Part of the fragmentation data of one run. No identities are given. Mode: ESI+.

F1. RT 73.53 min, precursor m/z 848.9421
33-100% | 591.9362, 830.3135
8-33% | 534.8804, 535.8856, 590.9553
0-8% | 831.2986

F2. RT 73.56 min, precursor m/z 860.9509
33-100% | 843.1331, 844.0553
0-8% | 800.8617, 842.1855

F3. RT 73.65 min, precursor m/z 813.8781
33-100% | 795.9489
8-33% | 184.0902, 519.7003, 547.7176, 575.6578, 589.7397, 631.7999, 659.9385, 687.9481, 729.8895, 743.8724, 758.0392, 787.1388, 796.8716

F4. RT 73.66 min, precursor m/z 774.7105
33-100% | 184.0725
8-33% | 492.5469
0-8% | 97.1010, 109.1005, 123.1165, 774.7105

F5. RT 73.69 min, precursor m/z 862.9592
33-100% | 845.1062, 846.0212
8-33% | 844.2461
0-8% | 563.7239

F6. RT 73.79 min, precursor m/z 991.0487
33-100% | 95.0853, 97.1004, 98.0210, 109.1006, 111.1171, 123.1171, 163.1452, 445.2080, 556.2046, 644.7699, 789.3585, 886.8208, 952.0359, 972.9832

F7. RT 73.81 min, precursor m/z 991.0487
33-100% | 577.6307, 605.6946, 689.7773, 691.7913, 717.8547
8-33% | 579.6686, 973.0461, 974.1276
0-8% | 607.6990, 661.8120, 663.9172, 692.6681, 719.8496, 745.9742

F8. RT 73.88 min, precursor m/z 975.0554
33-100% | 940.2003, 957.2590, 958.2018
8-33% | 922.2487, 956.5289
0-8% | 939.1763

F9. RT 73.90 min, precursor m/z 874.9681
33-100% | 857.2363, 858.1602
8-33% | 562.7719, 590.8282, 618.8832
0-8% | 856.5610

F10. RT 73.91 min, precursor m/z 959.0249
33-100% | 95.0854, 97.1009, 109.1007, 111.1162, 123.1160, 135.1156, 206.9686, 243.1751, 284.2935, 324.3574, 538.5901, 884.9839, 940.0325, 941.0509

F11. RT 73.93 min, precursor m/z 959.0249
33-100% | 924.1815, 942.1700
8-33% | 906.2466, 941.1996
0-8% | 923.1813, 940.3616

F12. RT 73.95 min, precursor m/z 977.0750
33-100% | 959.2809
8-33% | 941.2413, 942.1913, 960.2223
0-8% | 958.6154

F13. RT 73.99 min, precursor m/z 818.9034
33-100% | 802.0369
8-33% | 801.0426
0-8% | 300.3203, 356.4266, 562.7289

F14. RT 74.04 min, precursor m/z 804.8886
33-100% | 300.3251, 804.8888
8-33% | 272.2941, 282.3148, 296.3304, 786.8757
0-8% | 328.3563, 356.3875

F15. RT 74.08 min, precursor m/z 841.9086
33-100% | 824.0186
8-33% | 516.7514, 517.6260, 547.7563, 589.8364, 715.9633, 815.1705, 825.0408
0-8% | 533.7228, 561.7791, 673.9767, 687.9624, 729.8719, 744.1205

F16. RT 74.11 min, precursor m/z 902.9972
33-100% | 886.0969
8-33% | 603.6431, 884.3750, 885.2594

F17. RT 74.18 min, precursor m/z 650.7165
33-100% | 496.6790, 632.7670
8-33% | 357.3318, 478.7588, 492.7499, 520.6872, 562.7819, 576.7968, 594.7687, 633.6376
0-8% | 436.6642, 538.7647, 590.7949, 604.8044

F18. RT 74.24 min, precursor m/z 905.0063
33-100% | 888.0664
8-33% | 605.7134, 886.9645
0-8% | 603.7318

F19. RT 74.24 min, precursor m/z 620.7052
33-100% | 620.7050
8-33% | 619.6931
0-8% | 620.3549, 620.4017, 620.4489, 620.4945, 620.5417, 620.8685, 620.9164, 620.9622, 621.0097, 621.0563, 621.1030

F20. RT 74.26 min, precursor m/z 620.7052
33-100% | 602.6967

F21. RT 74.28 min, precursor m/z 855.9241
33-100% | 838.0448
8-33% | 587.8097, 603.6805, 673.8289, 786.0508, 829.1644, 838.9803
0-8% | 449.6607, 561.8164, 575.7798, 589.9132, 659.9305, 772.0740, 800.0809

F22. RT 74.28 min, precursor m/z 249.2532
33-100% | 118.1224, 132.1379

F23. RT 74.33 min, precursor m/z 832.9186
33-100% | 815.0433, 816.0542
8-33% | 355.2029, 356.3289
0-8% | 281.1466, 328.6568, 503.3124, 580.5248, 773.0642, 787.1412, 800.9767

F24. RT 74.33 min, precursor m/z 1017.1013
33-100% | 96.0509, 184.0510, 217.1207, 277.9288, 364.1484, 617.9537, 999.0839
8-33% | 178.8930, 360.3415, 387.1125, 418.2976, 696.2621, 724.5943, 989.4094

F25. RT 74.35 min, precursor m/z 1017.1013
33-100% | 982.3130, 999.1783, 1000.2487
8-33% | 661.8378, 688.6409, 717.8333, 941.3998, 953.0142, 956.9734, 957.9509, 959.0729, 964.3319
0-8% | 690.7478, 981.1722

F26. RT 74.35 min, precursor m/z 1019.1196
33-100% | 105.9667, 109.1022, 133.0321, 287.3595, 369.1329, 593.0795, 605.5452, 643.6975, 717.6785, 719.6939, 846.6439, 907.0764, 937.6187

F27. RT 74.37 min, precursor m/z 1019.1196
33-100% | 605.6882, 717.9362, 719.8792, 1001.2513
8-33% | 577.7313, 691.8473, 745.8296, 983.2802, 984.2709, 1002.1592
0-8% | 633.8319, 689.8528, 747.8695, 959.0267

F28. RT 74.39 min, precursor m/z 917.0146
33-100% | 899.1758, 900.1227
8-33% | 882.0790, 898.2462
0-8% | 857.0294, 881.3165

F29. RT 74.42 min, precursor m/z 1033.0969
33-100% | 106.8966, 123.1171, 141.1491, 284.9416, 381.4248, 549.7211, 597.4003, 617.8088, 619.7476, 739.7021, 793.8049, 898.2755, 900.4680, 946.2453

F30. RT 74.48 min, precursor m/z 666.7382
33-100% | 648.0390, 666.7399
0-8% | 648.9933

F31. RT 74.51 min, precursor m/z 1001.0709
33-100% | 184.0724, 538.5945
8-33% | 107.0595, 114.8662, 207.8559, 222.0363, 234.7821, 337.6835, 391.3741, 463.0761, 495.3633, 613.6358, 631.8598, 899.2018

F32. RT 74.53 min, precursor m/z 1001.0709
33-100% | 966.3391, 983.1616, 984.2493
8-33% | 927.3674, 948.3147, 965.2488
0-8% | 538.7605, 701.8625, 941.1046, 943.1086, 967.4192

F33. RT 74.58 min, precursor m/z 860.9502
33-100% | 844.0433
8-33% | 843.0099

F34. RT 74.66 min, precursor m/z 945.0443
33-100% | 927.2925, 928.1458
8-33% | 926.5580
0-8% | 884.9963, 909.2266

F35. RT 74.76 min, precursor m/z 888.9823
33-100% | 871.0798, 872.0869
8-33% | 828.6576, 843.1749, 854.3014
0-8% | 356.4292, 548.7052, 608.8556, 622.9335, 855.1935

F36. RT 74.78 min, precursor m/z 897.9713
33-100% | 880.0872
8-33% | 771.9935, 814.0212, 828.1061, 871.2429, 880.9854
0-8% | 463.6790, 547.6391, 561.6467, 575.8322, 716.0005, 730.0458, 744.1062, 842.1283

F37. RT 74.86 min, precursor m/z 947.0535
33-100% | 929.6405, 930.2573
8-33% | 928.5510
0-8% | 886.9917

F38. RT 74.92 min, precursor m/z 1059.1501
33-100% | 998.9412, 1024.3628, 1041.3885, 1042.3722
8-33% | 606.7976, 806.5308, 983.0101, 996.1420, 999.7836, 1006.3793, 1023.4915, 1034.1182, 1040.4199, 1050.1313

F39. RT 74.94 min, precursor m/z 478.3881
33-100% | 460.4342, 461.3668
8-33% | 419.5078, 420.5096, 443.3915, 459.5587, 462.2098, 470.1616
0-8% | 391.4556, 405.3805, 417.3608, 433.4031, 436.3654, 450.4719

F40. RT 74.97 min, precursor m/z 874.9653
33-100% | 857.2194, 858.1414
8-33% | 562.7500, 575.7366
0-8% | 563.8588, 590.8948, 601.6912, 815.0023, 829.0758, 856.5327

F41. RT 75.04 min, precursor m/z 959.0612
33-100% | 941.2151, 942.1761
8-33% | 924.2163
0-8% | 898.8887, 901.0125, 940.2728

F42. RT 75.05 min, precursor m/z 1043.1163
33-100% | 97.1010, 106.8994, 179.0443, 184.0721, 213.8107, 250.1131, 283.2196, 344.0555, 552.6027, 596.3244, 708.5444, 718.4508, 766.3715, 787.7506

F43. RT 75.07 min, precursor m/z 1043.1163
33-100% | 1008.2783, 1025.3452, 1026.2487
8-33% | 983.1486, 990.2614
0-8% | 687.8268, 790.9080, 969.2059, 1007.1583, 1011.4852, 1024.4409

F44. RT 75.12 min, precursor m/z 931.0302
33-100% | 913.1879, 914.2133
8-33% | 618.8705, 619.8469, 646.9534
0-8% | 647.9465

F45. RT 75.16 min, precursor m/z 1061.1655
33-100% | 93.8829, 253.8872, 623.4097, 725.7075, 858.9383, 874.6908, 967.8589, 1043.0746

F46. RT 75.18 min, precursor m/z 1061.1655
33-100% | 1043.3442
8-33% | 1044.3256
0-8% | 788.1281, 1001.0540, 1006.3179, 1026.4265

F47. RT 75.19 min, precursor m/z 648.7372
33-100% | 647.7238, 648.7338
0-8% | 648.3585, 648.4509, 648.5071, 648.5519, 648.9045, 648.9540, 649.0039, 649.0530, 649.1038

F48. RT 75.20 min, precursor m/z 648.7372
33-100% | 630.6492

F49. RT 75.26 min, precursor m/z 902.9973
33-100% | 885.1373, 886.1478
8-33% | 590.8208, 603.6168
0-8% | 591.9043, 646.9750

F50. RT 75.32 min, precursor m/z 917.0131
33-100% | 917.0183
8-33% | 97.1013, 106.9000, 223.1182, 898.9913
0-8% | 302.2686, 323.3309, 486.1600, 818.5200

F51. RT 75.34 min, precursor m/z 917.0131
33-100% | 899.0276, 900.1271
8-33% | 882.0315
0-8% | 856.6172, 900.9833

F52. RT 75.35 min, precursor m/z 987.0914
33-100% | 970.1750
8-33% | 968.3722, 969.2451
0-8% | 952.1481

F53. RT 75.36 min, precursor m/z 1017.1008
33-100% | 106.8968, 182.1119, 215.1342, 275.9006, 308.0909, 333.7841, 359.0912, 509.4054, 596.2142, 614.3530, 716.4040, 759.7744, 909.5925, 999.0372

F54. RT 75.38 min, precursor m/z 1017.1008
33-100% | 1000.2280
8-33% | 999.0529

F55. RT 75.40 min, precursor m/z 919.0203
33-100% | 97.1009, 115.0918, 141.1822, 184.0719, 365.2498, 371.7408, 392.0964, 437.5287, 455.0629, 653.1188, 765.2770, 856.6496
8-33% | 100.8588, 570.8932

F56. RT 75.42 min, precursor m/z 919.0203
33-100% | 901.1106, 902.1663
8-33% | 858.8134, 859.6763, 883.0641, 884.0814, 900.4459
0-8% | 546.6125, 647.9659, 702.1613, 772.5634, 860.7814, 889.9446, 902.8362

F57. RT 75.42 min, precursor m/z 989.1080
33-100% | 97.1012, 111.1170, 202.8841, 237.0992, 272.9161, 279.9154, 284.7729, 320.2589, 335.9535, 447.0922, 474.8026, 656.3574, 775.7169, 971.0090

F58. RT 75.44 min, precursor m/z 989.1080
33-100% | 972.1696
8-33% | 971.1816
0-8% | 929.1431, 931.1149, 954.0182, 970.5686

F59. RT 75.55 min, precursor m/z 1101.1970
33-100% | 1066.3416, 1083.2875, 1084.3074
8-33% | 802.1572, 919.0847, 1041.3671, 1042.1986, 1048.4055, 1065.3119
0-8% | 715.8566, 983.1418, 1038.5846, 1057.5331, 1085.0453

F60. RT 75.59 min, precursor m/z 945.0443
33-100% | 928.1523
8-33% | 927.0553

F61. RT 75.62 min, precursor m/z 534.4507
33-100% | 516.6265, 517.4507
8-33% | 296.3654, 474.5522, 476.4169, 499.3534, 515.9948
0-8% | 380.1588, 446.3688, 461.4396, 475.3035, 491.3091, 498.5023, 500.4695

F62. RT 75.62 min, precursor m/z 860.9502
33-100% | 860.9490
8-33% | 300.3251, 356.3875
0-8% | 282.3146, 296.3303, 328.3561, 338.3768, 352.3929, 842.9393

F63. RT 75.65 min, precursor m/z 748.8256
33-100% | 300.3250, 338.3769
8-33% | 184.0726
0-8% | 282.3142, 660.7357

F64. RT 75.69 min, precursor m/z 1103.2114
33-100% | 1085.2927
8-33% | 809.1562, 821.0099, 868.5492, 883.4653, 915.0386, 920.4135, 944.2870, 946.9939, 1018.6219, 1044.1217, 1061.3103, 1086.6329, 1101.1498

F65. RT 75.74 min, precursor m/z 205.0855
33-100% | 149.1094, 187.1343, 188.0735
8-33% | 111.1361, 117.1172, 119.1105, 123.1541, 133.0983, 135.0630, 147.1283, 177.1916, 189.0602
0-8% | 71.0842, 194.1234

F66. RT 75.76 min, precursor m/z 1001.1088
33-100% | 983.2468, 984.2162
8-33% | 617.7278, 636.7022, 913.2426, 941.0168, 948.0917, 955.1653, 965.2343, 966.4622
0-8% | 847.0630, 864.8606, 880.5031, 926.9888

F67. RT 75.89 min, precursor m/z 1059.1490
33-100% | 1042.2964
8-33% | 1041.0914

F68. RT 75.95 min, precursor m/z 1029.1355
33-100% | 1011.3021, 1012.2329
8-33% | 916.2196, 968.8784, 971.2903, 974.1749, 985.2760, 993.1737, 994.2814, 999.2979
0-8% | 881.2629, 979.2590, 983.3556, 986.1812

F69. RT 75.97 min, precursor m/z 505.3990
33-100% | 487.5512
8-33% | 281.1678, 283.1457, 447.3758, 469.6919, 497.0777
0-8% | 417.1368, 429.4869, 431.5028, 445.4774, 461.4468, 470.5327, 488.5710, 489.3997

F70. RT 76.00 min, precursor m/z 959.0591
33-100% | 941.1951, 942.2449
8-33% | 646.8679, 647.8956

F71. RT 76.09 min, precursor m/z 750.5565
33-100% | 364.4149, 390.4810, 732.8843, 733.7803
8-33% | 300.3127, 301.2979, 427.9549, 492.6801, 660.8535, 661.8246, 690.7993, 692.6361, 714.7500, 731.8950

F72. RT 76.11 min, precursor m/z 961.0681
33-100% | 926.0012, 942.3374, 943.4814, 944.1171
8-33% | 647.0229, 647.9414, 900.8933, 944.9729
0-8% | 605.5880, 926.9971

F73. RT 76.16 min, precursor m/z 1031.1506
33-100% | 101.9194, 118.0866, 384.9088, 416.2379, 502.0016, 533.1011, 566.6578, 679.7871, 763.7132, 777.1002, 801.3073, 910.8299, 942.8170, 1013.0363

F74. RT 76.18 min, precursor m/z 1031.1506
33-100% | 1013.4161, 1014.3209
8-33% | 943.3104, 971.1567, 995.8674, 1012.6135
0-8% | 956.2178, 969.2579, 972.1005, 972.9126, 975.2692, 994.6210, 997.2545, 1001.4982

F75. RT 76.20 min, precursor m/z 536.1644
33-100% | 149.0444, 281.0503, 299.0609, 415.0351
8-33% | 167.0549, 221.0833, 223.0627, 344.9751, 359.0275, 417.8559
0-8% | 239.0939, 326.9645, 341.0170, 476.8686

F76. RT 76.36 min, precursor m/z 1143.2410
33-100% | 1125.6306
8-33% | 642.3261, 733.1088, 817.7213, 863.2167, 891.6646, 907.9534, 910.8365, 1069.2469, 1072.2390, 1090.6208, 1108.3203, 1109.3040, 1126.5253

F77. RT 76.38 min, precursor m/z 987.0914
33-100% | 987.0906
8-33% | 97.1010, 111.1165
0-8% | 184.0740, 189.1815, 198.1523, 227.7915, 263.7906, 445.4458, 530.7252, 568.1146, 606.2925, 627.3949, 898.5286

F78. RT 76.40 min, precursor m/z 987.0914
33-100% | 970.2828
8-33% | 968.5730, 969.4296

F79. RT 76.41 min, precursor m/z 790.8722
33-100% | 300.3249, 790.8736
8-33% | 184.0726, 338.3767
0-8% | 185.0764

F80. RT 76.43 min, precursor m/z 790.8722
33-100% | 300.3748
8-33% | 605.6943
0-8% | 772.9894, 773.8972

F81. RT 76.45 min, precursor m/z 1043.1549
33-100% | 1025.3197, 1026.3612
8-33% | 790.6370, 929.2490, 1007.2614
0-8% | 609.5887, 687.9008, 725.0006, 789.7913, 969.3676, 983.0889, 985.0200, 1008.2716, 1008.9633

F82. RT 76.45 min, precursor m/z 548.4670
33-100% | 95.0850, 104.9441, 120.9952, 123.1166, 133.0855, 134.9611, 143.0461, 228.9721, 233.2380, 341.0556, 494.1597
8-33% | 466.5140

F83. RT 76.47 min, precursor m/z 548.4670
33-100% | 475.5728, 530.4875, 531.4578
8-33% | 306.2855, 380.3628, 431.2895, 460.5083, 488.4606, 490.5148, 513.4301, 532.3861
0-8% | 305.1806, 418.4643, 472.4547

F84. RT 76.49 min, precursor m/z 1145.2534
33-100% | 892.1364, 1062.3607, 1086.3669, 1127.3589
8-33% | 809.1202, 867.1180, 872.3459, 892.8423, 894.0330, 935.8217, 1029.3540, 1087.3821, 1113.8640, 1121.4811

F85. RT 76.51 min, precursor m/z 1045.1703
33-100% | 985.0314, 1027.2161, 1028.2266
8-33% | 690.0536, 761.5884, 860.3890, 895.9208, 924.7089, 927.3842, 975.1305, 1009.2194, 1010.4960, 1013.5933, 1015.7257

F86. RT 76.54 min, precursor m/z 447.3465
33-100% | 141.1066, 289.1500
8-33% | 85.1152, 99.1232, 307.2253
0-8% | 431.1843

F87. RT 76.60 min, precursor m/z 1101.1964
33-100% | 1084.3630
8-33% | 1083.4456

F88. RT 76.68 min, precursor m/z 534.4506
33-100% | 516.5320, 517.3782
8-33% | 436.4491, 447.3623, 474.3873, 475.3447, 476.3749, 488.4051, 498.4898, 499.3410, 525.3126
0-8% | 300.2793, 446.0268, 463.8869

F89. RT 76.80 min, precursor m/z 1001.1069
33-100% | 983.1537, 984.2322
8-33% | 693.7495, 889.9800, 899.8566, 900.9106, 913.9071, 916.7003, 941.0471, 943.1442, 956.1876, 985.0244
0-8% | 645.2617, 941.8655

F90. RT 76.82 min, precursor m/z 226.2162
33-100% | 86.1166, 166.1822, 167.2071
8-33% | 100.1400, 141.1871, 150.1743, 208.2169, 209.2528
0-8% | 123.1419, 168.1991

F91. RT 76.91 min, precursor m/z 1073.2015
33-100% | 1055.5570, 1056.3086
8-33% | 718.3745, 817.2267, 847.7841, 914.8307, 936.0535, 976.2437, 985.0952, 985.9861, 1013.2495, 1014.0378, 1014.8950, 1044.0902

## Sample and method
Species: Homo sapiens
MS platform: LTQ Orbitrap Velos
Preparation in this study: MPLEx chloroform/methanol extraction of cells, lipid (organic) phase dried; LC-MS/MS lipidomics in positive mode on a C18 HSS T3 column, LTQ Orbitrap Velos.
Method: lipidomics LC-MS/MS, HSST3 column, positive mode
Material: primary lung fibroblasts
Treatment: icMERS-CoV infection
Time: 12 h
Project: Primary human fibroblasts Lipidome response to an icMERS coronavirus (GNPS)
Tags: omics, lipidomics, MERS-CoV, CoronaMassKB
